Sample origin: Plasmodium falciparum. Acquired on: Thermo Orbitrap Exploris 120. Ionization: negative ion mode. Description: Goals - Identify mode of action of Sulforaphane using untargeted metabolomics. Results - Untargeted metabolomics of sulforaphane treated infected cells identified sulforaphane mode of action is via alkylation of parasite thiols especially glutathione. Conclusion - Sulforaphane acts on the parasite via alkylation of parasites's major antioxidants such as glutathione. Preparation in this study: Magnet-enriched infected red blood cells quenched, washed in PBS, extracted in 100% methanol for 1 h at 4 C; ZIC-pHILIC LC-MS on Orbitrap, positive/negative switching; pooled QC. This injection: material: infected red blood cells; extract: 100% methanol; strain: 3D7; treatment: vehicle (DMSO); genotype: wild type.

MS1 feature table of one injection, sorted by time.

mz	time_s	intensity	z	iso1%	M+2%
229.072	688	8.3e4	-	-	-
317.226	688	7.0e4	-	-	-
158.847	689	4.4e5	-	-	-
75.009	689	3.9e5	-	-	-
99.926	689	1.6e5	-	-	-
122.025	689	1.3e5	-	-	-
238.128	689	1.2e5	-	-	-
305.064	689	1.2e5	-	-	-
302.533	689	9.4e4	-	-	-
587.231	689	9.2e4	-	-	-
213.077	689	8.4e4	-	-	-
215.046	689	7.8e4	-	-	-
213.113	689	7.7e4	-	-	-
969.705	689	7.6e4	-	-	-
187.097	690	3.9e5	-	-	-
132.026	690	3.4e5	-	-	-
177.040	690	3.2e5	-	-	-
628.056	690	2.4e5	-	-	-
142.051	690	2.3e5	-	-	-
372.115	690	2.0e5	-	-	-
647.065	690	1.5e5	-	-	-
94.925	690	1.4e5	-	-	-
610.115	690	1.1e5	-	-	-
201.113	690	1.1e5	-	-	-
517.024	690	9.5e4	-	-	-
219.051	690	8.9e4	-	-	-
332.153	690	8.3e4	-	-	-
112.999	690	8.2e4	-	-	-
156.067	690	7.5e4	-	-	-
304.236	690	7.5e4	-	-	-
189.976	690	7.2e4	-	-	-
185.045	690	6.6e4	-	-	-
456.066	691	2.8e5	-	-	-
131.035	691	2.6e5	-	-	-
598.391	691	2.2e5	-	-	-
92.928	691	2.1e5	-	-	-
105.019	691	1.9e5	-	-	-
380.987	691	1.4e5	-	-	-
164.035	691	1.3e5	-	-	-
293.010	691	1.3e5	-	-	-
315.096	691	1.2e5	-	-	-
307.166	691	1.0e5	-	-	-
149.009	691	1.0e5	-	-	-
433.052	691	9.3e4	-	-	-
189.077	691	9.1e4	-	-	-
84.951	691	7.3e4	-	-	-
201.040	691	7.1e4	-	-	-
169.834	692	6.5e5	-	-	-
179.056	692	5.1e5	-	-	-
178.051	692	3.1e5	-	-	-
137.892	692	2.6e5	-	-	-
312.094	692	2.4e5	-	-	-
116.035	692	2.0e5	-	-	-
173.829	692	1.3e5	-	-	-
585.074	692	1.3e5	-	-	-
172.832	692	1.0e5	-	-	-
245.103	692	9.8e4	-	-	-
188.072	692	9.7e4	-	-	-
227.093	692	9.4e4	-	-	-
126.056	692	8.8e4	-	-	-
398.118	692	8.8e4	-	-	-
419.116	693	4.3e5	-	-	-
304.061	693	3.5e5	-	-	-
136.863	693	2.7e5	-	-	-
143.035	693	2.5e5	-	-	-
133.027	693	1.9e5	-	-	-
171.066	693	1.5e5	-	-	-
373.224	693	1.3e5	-	-	-
442.069	693	1.3e5	-	-	-
485.279	693	1.1e5	-	-	-
207.051	693	9.7e4	-	-	-
489.280	693	9.6e4	-	-	-
130.957	693	6.9e4	-	-	-
810.535	694	5.9e5	1	50	13
115.004	694	5.9e5	-	-	-
161.045	694	5.2e5	-	-	-
71.014	694	4.2e5	-	-	-
339.015	694	3.2e5	-	-	-
171.832	694	3.2e5	-	-	-
457.248	694	2.8e5	1	29	-
401.006	694	2.8e5	-	-	-
487.328	694	2.5e5	-	-	-
471.263	694	2.0e5	-	-	-
298.247	694	1.8e5	-	-	-
390.071	694	1.8e5	-	-	-
271.228	694	1.5e5	-	-	-
309.032	694	1.5e5	-	-	-
294.083	694	1.5e5	-	-	-
233.050	694	1.3e5	-	-	-
343.118	694	1.3e5	-	-	-
416.190	694	1.3e5	-	-	-
518.272	694	9.3e4	-	-	-
91.030	694	8.2e4	-	-	-
144.030	694	8.0e4	-	-	-
167.837	695	7.3e5	-	-	-
170.833	695	3.9e5	-	-	-
113.024	695	2.9e5	-	-	-
217.083	695	2.6e5	-	-	-
295.228	695	2.4e5	-	-	-
478.048	695	2.3e5	-	-	-
157.051	695	2.0e5	-	-	-
416.057	695	2.0e5	-	-	-
247.039	695	1.7e5	-	-	-
191.986	695	1.7e5	-	-	-
185.082	695	1.6e5	-	-	-
382.011	695	8.2e4	-	-	-
223.109	695	7.1e4	-	-	-
307.075	695	6.9e4	-	-	-
189.989	695	4.5e5	-	-	-
189.040	695	3.0e5	-	-	-
274.104	695	2.5e5	-	-	-
168.836	695	2.3e5	-	-	-
82.954	695	2.1e5	-	-	-
115.040	695	1.9e5	-	-	-
502.059	695	1.9e5	-	-	-
159.030	695	1.9e5	-	-	-
184.061	695	1.4e5	-	-	-
477.075	695	1.3e5	-	-	-
209.013	695	1.3e5	-	-	-
414.042	695	1.2e5	-	-	-
103.040	695	1.0e5	-	-	-
331.014	695	9.5e4	-	-	-
181.017	695	8.9e4	-	-	-
487.336	695	8.5e4	-	-	-
265.068	695	7.6e4	-	-	-
111.009	695	7.4e4	-	-	-
199.061	695	7.3e4	-	-	-
193.035	696	5.9e5	-	-	-
191.020	696	3.8e5	-	-	-
132.034	696	3.1e5	-	-	-
337.000	696	2.7e5	-	-	-
114.020	696	2.7e5	-	-	-
214.036	696	2.2e5	-	-	-
102.020	696	1.2e5	-	-	-
199.098	696	1.1e5	-	-	-
345.008	696	9.2e4	-	-	-
318.997	696	7.2e4	-	-	-
144.067	697	1.5e5	-	-	-
202.036	697	1.5e5	-	-	-
99.009	697	1.3e5	-	-	-
211.971	697	1.3e5	-	-	-
90.028	697	1.3e5	-	-	-
198.077	697	1.3e5	-	-	-
96.977	697	9.8e4	-	-	-
380.014	697	9.8e4	-	-	-
197.118	697	8.9e4	-	-	-
270.252	697	8.7e4	-	-	-
129.092	697	7.5e4	-	-	-
548.124	697	6.7e4	-	-	-
87.009	698	5.5e5	-	-	-
203.799	698	3.7e5	-	-	-
255.072	698	1.8e5	-	-	-
258.038	698	1.7e5	-	-	-
153.868	698	1.6e5	-	-	-
181.839	698	1.5e5	-	-	-
480.078	698	1.2e5	-	-	-
321.130	698	1.1e5	-	-	-
283.256	698	1.1e5	-	-	-
155.866	698	1.1e5	-	-	-
231.956	698	9.2e4	-	-	-
541.143	698	9.0e4	-	-	-
246.146	698	8.9e4	-	-	-
318.979	698	7.1e4	-	-	-
361.137	698	6.6e4	-	-	-
196.811	699	5.6e5	-	-	-
179.842	699	4.2e5	-	-	-
299.259	699	9.3e4	-	-	-
632.173	699	8.9e4	-	-	-
187.025	699	7.7e4	-	-	-
209.070	700	2.7e5	-	-	-
535.290	700	2.1e5	1	48	36
287.042	700	1.7e5	-	-	-
287.082	700	1.2e5	-	-	-
634.126	700	1.2e5	-	-	-
404.998	700	1.1e5	-	-	-
154.012	700	8.9e4	-	-	-
731.528	700	7.8e4	-	-	-
255.197	700	7.1e4	-	-	-
168.991	701	3.7e5	-	-	-
487.329	701	2.0e5	-	-	-
328.059	701	1.6e5	-	-	-
246.968	701	1.1e5	-	-	-
213.186	701	8.1e4	-	-	-
100.040	701	7.0e4	-	-	-
110.025	701	6.7e4	-	-	-
255.822	702	6.8e5	-	-	-
214.049	702	2.5e5	-	-	-
195.817	702	2.0e5	-	-	-
259.816	702	1.9e5	-	-	-
241.089	702	1.4e5	-	-	-
305.249	702	1.3e5	-	-	-
286.066	702	1.3e5	-	-	-
189.005	702	1.3e5	-	-	-
285.271	702	1.2e5	-	-	-
283.228	702	7.4e4	-	-	-
384.102	703	2.2e5	-	-	-
229.075	703	1.4e5	-	-	-
577.130	703	7.6e4	-	-	-
102.056	704	3.7e5	-	-	-
516.169	704	1.6e5	-	-	-
